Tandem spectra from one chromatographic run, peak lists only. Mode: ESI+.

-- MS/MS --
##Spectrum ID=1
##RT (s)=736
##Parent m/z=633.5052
m=119.0860;h=3 / m=133.0999;h=3 / m=161.1349;h=3 / m=277.2162;h=3 / m=279.2342;h=4 /
m=333.2816;h=4 / m=523.4534;h=5 / m=541.4662;h=6 / m=615.4882;h=5 / m=617.5200;h=4 /
m=630.3672;h=4 / m=630.4301;h=3 / m=630.4907;h=9 / m=631.4908;h=100 / m=633.5056;h=78

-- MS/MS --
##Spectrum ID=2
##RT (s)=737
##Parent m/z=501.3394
m=97.1023;h=3 / m=149.1289;h=4 / m=159.0788;h=3 / m=184.0727;h=3 / m=205.1222;h=3 /
m=215.1659;h=3 / m=220.1784;h=3 / m=221.0452;h=3 / m=221.2338;h=3 / m=237.1438;h=3 /
m=275.1969;h=3 / m=292.1960;h=3 / m=303.2775;h=3 / m=323.2322;h=3 / m=370.2852;h=2 /
m=427.3438;h=3 / m=440.1442;h=3 / m=483.3436;h=4 / m=498.3692;h=3 / m=498.4090;h=3 /
m=499.3710;h=8 / m=501.3354;h=100

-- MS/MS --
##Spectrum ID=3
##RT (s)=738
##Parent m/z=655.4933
m=116.0661;h=2 / m=169.0441;h=3 / m=264.2028;h=2 / m=267.1702;h=2 / m=376.2545;h=4 /
m=377.2332;h=2 / m=377.2662;h=2 / m=379.2915;h=2 / m=391.2627;h=2 / m=447.3712;h=2 /
m=510.4546;h=2 / m=511.4615;h=2 / m=512.4620;h=2 / m=565.4598;h=4 / m=618.5472;h=2 /
m=651.4714;h=2 / m=652.4189;h=2 / m=652.4943;h=5 / m=653.3865;h=3 / m=653.4646;h=3 /
m=653.5192;h=3 / m=655.4902;h=100

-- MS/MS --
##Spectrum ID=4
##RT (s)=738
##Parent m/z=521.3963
m=127.1133;h=9 / m=152.0771;h=12 / m=179.1127;h=8 / m=215.1480;h=9 / m=241.1507;h=12 /
m=242.1662;h=57 / m=245.1478;h=10 / m=293.1594;h=8 / m=299.2098;h=10 / m=301.2153;h=100 /
m=302.2236;h=95 / m=303.2250;h=36 / m=465.3325;h=31 / m=466.3404;h=9 / m=479.2676;h=10 /
m=479.3575;h=8 / m=500.4048;h=8 / m=518.4627;h=10 / m=519.3740;h=10 / m=519.4155;h=11 /
m=519.4690;h=12 / m=521.3983;h=45

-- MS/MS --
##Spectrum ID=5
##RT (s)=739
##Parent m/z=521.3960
m=85.1027;h=6 / m=177.9942;h=7 / m=196.0775;h=5 / m=203.1529;h=7 / m=242.1671;h=60 /
m=243.1708;h=15 / m=260.1771;h=8 / m=263.2363;h=6 / m=293.1749;h=5 / m=299.2558;h=9 /
m=301.2141;h=100 / m=302.2240;h=50 / m=303.2259;h=24 / m=371.2802;h=5 / m=442.2941;h=7 /
m=464.3235;h=6 / m=465.3341;h=30 / m=466.3323;h=9 / m=483.3490;h=7 / m=518.3704;h=7 /
m=519.4566;h=10 / m=521.3962;h=50

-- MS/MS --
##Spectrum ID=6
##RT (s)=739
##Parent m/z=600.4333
m=81.0312;h=20 / m=101.0955;h=20 / m=115.0769;h=15 / m=115.1110;h=22 / m=143.0226;h=17 /
m=173.1528;h=44 / m=185.1361;h=24 / m=204.1947;h=12 / m=214.1551;h=39 / m=231.1944;h=34 /
m=243.1750;h=28 / m=272.1971;h=20 / m=293.1420;h=12 / m=324.2030;h=20 / m=377.2784;h=14 /
m=415.3512;h=12 / m=421.3714;h=13 / m=430.3755;h=12 / m=597.4435;h=100 / m=597.5309;h=12 /
m=598.4476;h=15 / m=598.5417;h=12

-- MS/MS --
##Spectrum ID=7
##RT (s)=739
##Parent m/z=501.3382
m=97.0015;h=2 / m=101.0707;h=4 / m=149.0978;h=2 / m=157.0513;h=2 / m=165.0909;h=3 /
m=205.1411;h=2 / m=219.1690;h=2 / m=220.1755;h=3 / m=231.1166;h=3 / m=377.2347;h=2 /
m=397.3370;h=2 / m=426.3868;h=3 / m=444.3766;h=3 / m=474.4391;h=2 / m=485.4263;h=2 /
m=487.4372;h=2 / m=494.6562;h=2 / m=498.3647;h=4 / m=498.4060;h=3 / m=499.3593;h=2 /
m=499.4203;h=3 / m=501.3378;h=100

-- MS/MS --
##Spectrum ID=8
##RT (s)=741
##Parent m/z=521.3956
m=123.1194;h=7 / m=147.0822;h=7 / m=152.0792;h=7 / m=220.1786;h=7 / m=242.1675;h=88 /
m=243.1661;h=19 / m=245.1518;h=9 / m=280.2145;h=8 / m=285.2438;h=7 / m=300.2158;h=7 /
m=301.2158;h=74 / m=302.2212;h=100 / m=303.1941;h=8 / m=303.2273;h=26 / m=352.2632;h=9 /
m=465.3357;h=40 / m=466.3553;h=10 / m=518.4452;h=11 / m=519.3386;h=8 / m=519.3770;h=8 /
m=519.5594;h=8 / m=521.3974;h=35

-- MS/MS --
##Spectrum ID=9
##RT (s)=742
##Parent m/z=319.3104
m=122.0845;h=13 / m=123.0946;h=16 / m=132.0538;h=3 / m=133.0849;h=5 / m=135.0936;h=4 /
m=137.1083;h=4 / m=229.0308;h=5 / m=252.8757;h=3 / m=301.1467;h=3 / m=304.2946;h=6 /
m=311.0534;h=3 / m=319.3128;h=100

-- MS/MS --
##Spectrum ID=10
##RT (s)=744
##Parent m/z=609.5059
m=115.0851;h=23 / m=123.1189;h=21 / m=159.0755;h=21 / m=175.1476;h=22 / m=252.1894;h=25 /
m=309.2837;h=22 / m=315.2592;h=21 / m=351.3150;h=21 / m=352.2894;h=40 / m=499.4448;h=73 /
m=500.4547;h=28 / m=517.4591;h=57 / m=518.4706;h=33 / m=520.5699;h=32 / m=573.4993;h=100 /
m=591.4929;h=86 / m=591.8539;h=23 / m=592.5033;h=26 / m=606.4154;h=36 / m=606.4824;h=48 /
m=607.4216;h=55 / m=607.4833;h=88

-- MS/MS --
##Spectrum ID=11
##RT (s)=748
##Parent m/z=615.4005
m=95.0872;h=11 / m=117.0916;h=13 / m=149.1311;h=8 / m=198.1575;h=8 / m=239.0548;h=7 /
m=252.0441;h=8 / m=279.2409;h=12 / m=281.0473;h=11 / m=283.0824;h=8 / m=299.0438;h=8 /
m=339.1635;h=8 / m=339.1831;h=8 / m=433.3467;h=7 / m=447.3712;h=7 / m=525.4633;h=8 /
m=601.5145;h=7 / m=611.9384;h=12 / m=612.4590;h=9 / m=612.5216;h=17 / m=613.4417;h=43 /
m=613.5493;h=19 / m=615.4018;h=100

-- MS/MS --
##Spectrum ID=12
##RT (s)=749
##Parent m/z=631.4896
m=81.0305;h=6 / m=115.1109;h=6 / m=117.0901;h=7 / m=161.1326;h=3 / m=173.1545;h=8 /
m=185.1392;h=12 / m=214.1570;h=16 / m=231.2003;h=3 / m=243.1777;h=4 / m=272.1980;h=7 /
m=272.7116;h=3 / m=279.2376;h=3 / m=285.2182;h=3 / m=301.2216;h=7 / m=507.4558;h=4 /
m=525.4601;h=6 / m=543.4746;h=4 / m=611.4963;h=3 / m=617.5136;h=6 / m=628.4998;h=28 /
m=629.5021;h=14 / m=631.4922;h=100

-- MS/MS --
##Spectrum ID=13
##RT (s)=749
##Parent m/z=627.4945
m=81.0308;h=7 / m=115.1134;h=7 / m=117.0909;h=5 / m=173.1561;h=8 / m=190.1275;h=3 /
m=195.1032;h=5 / m=214.1542;h=16 / m=233.1494;h=4 / m=243.1747;h=9 / m=245.1727;h=4 /
m=272.1929;h=7 / m=279.2257;h=6 / m=283.2649;h=4 / m=316.1974;h=4 / m=609.4797;h=13 /
m=610.4998;h=10 / m=618.4478;h=3 / m=624.4681;h=6 / m=625.4081;h=10 / m=625.4811;h=71 /
m=625.5551;h=3 / m=627.4894;h=100

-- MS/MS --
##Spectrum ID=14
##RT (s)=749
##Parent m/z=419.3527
m=111.0793;h=5 / m=125.0612;h=3 / m=135.1136;h=3 / m=141.0427;h=5 / m=153.0555;h=100 /
m=154.0602;h=3 / m=195.1249;h=4 / m=265.1792;h=4 / m=333.0779;h=4 / m=359.1385;h=4 /
m=411.3284;h=5 / m=417.3848;h=4 / m=419.3486;h=61

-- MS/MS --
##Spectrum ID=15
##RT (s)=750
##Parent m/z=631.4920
m=81.0310;h=7 / m=115.1119;h=9 / m=117.0935;h=6 / m=173.1545;h=12 / m=185.1346;h=11 /
m=214.1554;h=10 / m=231.1956;h=10 / m=233.1955;h=5 / m=243.1766;h=4 / m=272.1992;h=13 /
m=272.7024;h=5 / m=289.2437;h=3 / m=301.2277;h=5 / m=371.2430;h=5 / m=525.4599;h=6 /
m=526.4727;h=3 / m=543.4761;h=6 / m=617.5121;h=6 / m=627.4968;h=4 / m=628.4965;h=23 /
m=629.5002;h=20 / m=631.4896;h=100

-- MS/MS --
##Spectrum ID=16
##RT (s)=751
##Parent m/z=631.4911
m=81.0310;h=8 / m=115.1113;h=6 / m=173.1562;h=14 / m=185.1367;h=12 / m=214.1568;h=21 /
m=231.1926;h=4 / m=233.1780;h=3 / m=243.1758;h=10 / m=272.2004;h=8 / m=279.2326;h=3 /
m=301.2186;h=3 / m=330.2405;h=2 / m=330.7452;h=3 / m=347.2733;h=3 / m=525.4641;h=9 /
m=526.4725;h=3 / m=543.4733;h=7 / m=610.4860;h=4 / m=617.5156;h=7 / m=628.4973;h=38 /
m=629.5043;h=14 / m=631.4907;h=100

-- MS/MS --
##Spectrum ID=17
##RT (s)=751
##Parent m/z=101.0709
m=85.0629;h=10 / m=101.0717;h=100

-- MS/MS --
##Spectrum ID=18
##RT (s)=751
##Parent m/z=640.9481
m=83.0633;h=2 / m=115.1138;h=1 / m=173.1529;h=2 / m=197.1181;h=3 / m=269.1451;h=2 /
m=317.1198;h=1 / m=351.3124;h=2 / m=518.5039;h=2 / m=521.5202;h=2 / m=546.4919;h=2 /
m=603.4525;h=2 / m=619.5217;h=1 / m=630.4551;h=2 / m=637.4783;h=3 / m=637.5365;h=4 /
m=637.9612;h=3 / m=638.4795;h=4 / m=638.5519;h=4 / m=638.9660;h=2 / m=639.2859;h=2 /
m=639.4291;h=5 / m=640.9482;h=100

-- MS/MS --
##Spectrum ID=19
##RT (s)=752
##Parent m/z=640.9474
m=115.1124;h=2 / m=117.0875;h=2 / m=129.0534;h=1 / m=173.1518;h=2 / m=175.1327;h=2 /
m=196.0996;h=1 / m=214.1556;h=4 / m=309.2126;h=2 / m=319.2737;h=1 / m=338.2807;h=2 /
m=379.1514;h=2 / m=445.4568;h=2 / m=528.4827;h=2 / m=619.4343;h=1 / m=633.1913;h=2 /
m=637.5108;h=6 / m=637.9662;h=4 / m=638.0502;h=2 / m=638.4714;h=2 / m=638.5198;h=4 /
m=638.9618;h=2 / m=640.9484;h=100

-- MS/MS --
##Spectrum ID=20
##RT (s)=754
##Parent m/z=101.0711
m=98.0058;h=10 / m=101.0706;h=100

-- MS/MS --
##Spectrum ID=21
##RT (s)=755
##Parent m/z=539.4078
m=79.0521;h=6 / m=81.0691;h=5 / m=113.0953;h=6 / m=173.0937;h=21 / m=178.1626;h=6 /
m=195.1186;h=6 / m=239.1712;h=7 / m=251.2025;h=5 / m=258.1598;h=37 / m=259.1607;h=11 /
m=261.2165;h=5 / m=262.1647;h=9 / m=270.2787;h=5 / m=282.2831;h=11 / m=284.2518;h=7 /
m=398.2510;h=6 / m=506.4836;h=6 / m=523.4632;h=5 / m=524.4483;h=6 / m=524.5294;h=6 /
m=537.3881;h=27 / m=539.4070;h=100

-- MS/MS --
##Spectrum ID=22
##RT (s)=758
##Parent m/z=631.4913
m=93.0702;h=4 / m=109.1001;h=3 / m=149.1351;h=6 / m=159.1202;h=5 / m=172.0444;h=3 /
m=173.1584;h=6 / m=214.1568;h=9 / m=249.1822;h=3 / m=279.2329;h=6 / m=421.3665;h=3 /
m=427.3996;h=3 / m=507.4597;h=3 / m=525.4709;h=10 / m=543.4773;h=11 / m=544.4853;h=3 /
m=610.4796;h=4 / m=617.5135;h=13 / m=627.4959;h=3 / m=628.4991;h=41 / m=629.4374;h=3 /
m=629.5017;h=28 / m=631.4927;h=100

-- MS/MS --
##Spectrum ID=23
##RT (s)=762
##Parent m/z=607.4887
m=151.1064;h=5 / m=165.1306;h=5 / m=207.1018;h=4 / m=225.0511;h=5 / m=279.2382;h=6 /
m=489.4068;h=5 / m=499.4464;h=10 / m=501.4623;h=7 / m=517.4573;h=7 / m=518.4667;h=6 /
m=544.4857;h=5 / m=573.4897;h=5 / m=575.5134;h=5 / m=586.5129;h=5 / m=587.5043;h=12 /
m=588.5103;h=5 / m=589.5275;h=7 / m=604.4470;h=9 / m=604.4983;h=20 / m=605.4055;h=6 /
m=605.4577;h=32 / m=607.4897;h=100

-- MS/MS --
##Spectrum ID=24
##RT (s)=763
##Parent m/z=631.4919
m=123.1180;h=5 / m=149.0968;h=6 / m=173.1563;h=8 / m=235.1301;h=6 / m=236.1662;h=8 /
m=370.2566;h=6 / m=405.3232;h=6 / m=417.3687;h=6 / m=418.3235;h=5 / m=421.3632;h=5 /
m=459.3811;h=5 / m=463.3660;h=5 / m=525.4635;h=17 / m=543.4738;h=22 / m=544.4819;h=7 /
m=610.4959;h=8 / m=617.5092;h=9 / m=627.4922;h=6 / m=628.5015;h=54 / m=629.4444;h=10 /
m=629.5086;h=61 / m=631.4874;h=100

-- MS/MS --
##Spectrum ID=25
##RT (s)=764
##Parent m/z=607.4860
m=81.0729;h=8 / m=131.0836;h=6 / m=133.1023;h=9 / m=137.1434;h=6 / m=237.1124;h=6 /
m=489.4178;h=5 / m=500.4695;h=6 / m=501.4527;h=6 / m=586.5117;h=13 / m=587.5029;h=10 /
m=587.5264;h=11 / m=588.5048;h=8 / m=589.5049;h=5 / m=591.5115;h=8 / m=592.5000;h=6 /
m=593.5262;h=6 / m=604.4132;h=10 / m=604.5319;h=38 / m=605.3905;h=9 / m=605.4534;h=43 /
m=605.5287;h=27 / m=607.4934;h=100

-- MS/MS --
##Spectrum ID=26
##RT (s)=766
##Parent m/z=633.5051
m=101.0720;h=3 / m=119.0857;h=2 / m=121.1038;h=2 / m=165.1582;h=2 / m=235.1324;h=3 /
m=247.2443;h=2 / m=400.3244;h=2 / m=421.3720;h=3 / m=525.4688;h=5 / m=526.4642;h=3 /
m=533.4225;h=3 / m=534.4291;h=2 / m=537.4056;h=2 / m=543.4731;h=8 / m=544.4822;h=3 /
m=599.5067;h=2 / m=617.5126;h=4 / m=618.5203;h=2 / m=619.5145;h=2 / m=630.5117;h=7 /
m=631.4908;h=33 / m=633.5075;h=100

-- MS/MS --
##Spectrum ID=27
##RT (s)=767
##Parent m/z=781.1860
m=167.0531;h=2 / m=184.0735;h=6 / m=217.0833;h=4 / m=225.0401;h=3 / m=233.1734;h=2 /
m=285.0126;h=2 / m=286.0072;h=2 / m=299.0659;h=3 / m=355.0654;h=4 / m=357.0671;h=5 /
m=358.0640;h=2 / m=359.0276;h=3 / m=371.1017;h=3 / m=372.1039;h=6 / m=430.0875;h=2 /
m=445.1166;h=3 / m=447.1269;h=3 / m=484.3397;h=2 / m=777.5557;h=4 / m=778.2080;h=2 /
m=779.5891;h=3 / m=781.1880;h=100

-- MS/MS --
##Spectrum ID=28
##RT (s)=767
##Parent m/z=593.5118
m=95.0836;h=19 / m=97.1019;h=13 / m=111.1180;h=13 / m=121.1026;h=14 / m=151.1121;h=7 /
m=165.1580;h=7 / m=214.2005;h=6 / m=219.1930;h=6 / m=221.1927;h=8 / m=323.1469;h=8 /
m=327.1498;h=11 / m=337.2799;h=7 / m=339.2891;h=14 / m=501.4700;h=13 / m=544.3592;h=8 /
m=575.5398;h=11 / m=590.4504;h=8 / m=590.4879;h=11 / m=590.5318;h=8 / m=591.3834;h=9 /
m=591.4927;h=23 / m=593.5148;h=100

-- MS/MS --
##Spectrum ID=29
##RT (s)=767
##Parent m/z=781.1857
m=91.0580;h=2 / m=146.9811;h=2 / m=149.0468;h=2 / m=184.0733;h=5 / m=285.0077;h=2 /
m=286.0149;h=3 / m=297.0860;h=2 / m=299.0654;h=5 / m=300.0606;h=4 / m=355.0755;h=3 /
m=356.0735;h=4 / m=357.0700;h=4 / m=371.1020;h=3 / m=372.0996;h=3 / m=373.0922;h=4 /
m=429.0861;h=2 / m=446.1060;h=2 / m=777.5812;h=2 / m=778.5588;h=3 / m=779.5607;h=4 /
m=779.6032;h=2 / m=781.1869;h=100

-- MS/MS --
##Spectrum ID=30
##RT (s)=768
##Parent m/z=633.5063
m=101.0739;h=1 / m=279.2332;h=1 / m=280.2373;h=2 / m=357.2834;h=1 / m=465.4088;h=1 /
m=493.3838;h=2 / m=520.4036;h=2 / m=525.4598;h=7 / m=527.4755;h=3 / m=533.4171;h=3 /
m=542.9386;h=1 / m=543.4750;h=5 / m=544.4803;h=3 / m=599.5242;h=1 / m=613.5115;h=3 /
m=617.5136;h=4 / m=619.5308;h=3 / m=630.4132;h=2 / m=630.5065;h=6 / m=631.4131;h=3 /
m=631.4921;h=20 / m=633.5066;h=100

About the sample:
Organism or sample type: Mus musculus
Acquired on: maXis
Preparation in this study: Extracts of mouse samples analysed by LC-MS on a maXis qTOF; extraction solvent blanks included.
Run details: model: STAM; genotype: Cd8a knockout
Dataset: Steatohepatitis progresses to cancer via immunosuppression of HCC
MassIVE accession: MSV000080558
